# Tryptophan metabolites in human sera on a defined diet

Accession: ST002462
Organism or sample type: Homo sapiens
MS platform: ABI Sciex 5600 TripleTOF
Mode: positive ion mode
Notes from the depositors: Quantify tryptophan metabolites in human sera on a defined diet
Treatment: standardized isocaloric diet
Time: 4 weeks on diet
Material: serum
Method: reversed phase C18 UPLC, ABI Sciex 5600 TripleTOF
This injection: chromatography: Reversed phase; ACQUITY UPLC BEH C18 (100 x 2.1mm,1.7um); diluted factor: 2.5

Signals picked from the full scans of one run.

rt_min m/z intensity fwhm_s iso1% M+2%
19.21 91.021 1.0e2 37 - -
19.21 365.243 7.6e1 25 - -
19.21 191.043 6.8e1 30 - -
19.24 197.108 8.6e1 23 - -
19.28 144.080 7.9e1 16 - -
19.32 140.082 1.9e2 18 - -
19.32 97.962 1.8e2 25 - -
19.32 247.922 1.3e2 34 - -
19.32 327.120 1.3e2 32 - -
19.32 184.903 1.3e2 23 - -
19.32 268.136 1.2e2 28 - -
19.32 243.913 1.2e2 16 - -
19.32 138.989 1.2e2 32 - -
19.32 237.891 1.2e2 28 - -
19.32 156.905 1.1e2 21 - -
19.32 365.182 1.1e2 34 - -
19.32 183.088 1.1e2 14 - -
19.32 229.168 1.0e2 11 - -
19.32 225.938 1.0e2 18 - -
19.32 133.943 1.0e2 18 - -
19.32 255.262 9.7e1 23 - -
19.32 151.129 8.1e1 25 - -
19.32 174.099 7.8e1 23 - -
19.32 183.984 7.4e1 23 - -
19.51 144.996 8.9e1 21 - -
19.59 69.998 2.8e2 28 - -
19.59 219.924 1.3e2 28 - -
19.59 85.948 1.1e2 34 - -
19.59 176.990 6.8e1 34 - -
19.63 158.019 1.0e3 25 - -
19.63 126.980 7.1e2 16 - -
19.63 104.018 6.5e2 23 - -
19.63 122.975 4.5e2 16 - -
19.63 293.891 4.2e2 23 - -
19.63 132.016 3.9e2 18 - -
19.63 279.127 3.0e2 18 - -
19.63 194.138 2.6e2 21 - -
19.63 180.010 2.5e2 21 - -
19.63 182.981 2.5e2 18 - -
19.63 155.019 2.5e2 28 - -
19.63 358.248 2.4e2 18 - -
19.63 295.886 2.4e2 11 - -
19.63 108.971 2.2e2 28 - -
19.63 371.363 1.9e2 14 - -
19.63 193.143 1.9e2 23 - -
19.63 137.978 1.8e2 21 - -
19.63 221.141 1.7e2 14 - -
19.63 81.943 1.5e2 28 - -
19.63 94.073 1.4e2 25 - -
19.63 133.041 1.4e2 21 - -
19.63 245.885 1.3e2 14 - -
19.63 367.343 1.2e2 21 - -
19.63 88.020 1.2e2 11 - -
19.63 195.139 1.1e2 30 - -
19.63 201.096 1.0e2 25 - -
19.63 88.989 1.0e2 23 - -
19.63 173.979 1.0e2 18 - -
19.63 134.083 8.4e1 23 - -
19.63 98.457 8.4e1 14 - -
19.63 189.980 8.3e1 11 - -
19.63 144.999 8.2e1 16 - -
19.67 60.990 2.6e2 18 - -
19.67 68.998 2.0e2 25 - -
19.67 246.966 7.1e1 18 - -
19.70 131.942 2.8e2 25 - -
19.74 116.986 5.8e2 23 - -
19.74 130.020 4.3e2 23 - -
19.74 185.113 8.2e1 25 - -
19.78 102.022 1.0e3 23 - -
19.78 145.050 1.7e2 30 - -
19.78 201.030 1.3e2 28 - -
19.82 147.038 2.2e2 23 - -
19.82 156.117 7.1e1 23 - -
19.86 133.942 3.7e2 23 - -
19.86 218.952 3.3e2 14 - -
19.86 138.001 2.7e2 14 - -
19.86 107.001 2.4e2 21 - -
19.86 351.350 1.9e2 14 - -
19.86 185.905 1.8e2 11 - -
19.86 149.971 1.8e2 21 - -
19.86 96.669 1.7e2 23 - -
19.86 172.880 1.1e2 25 - -
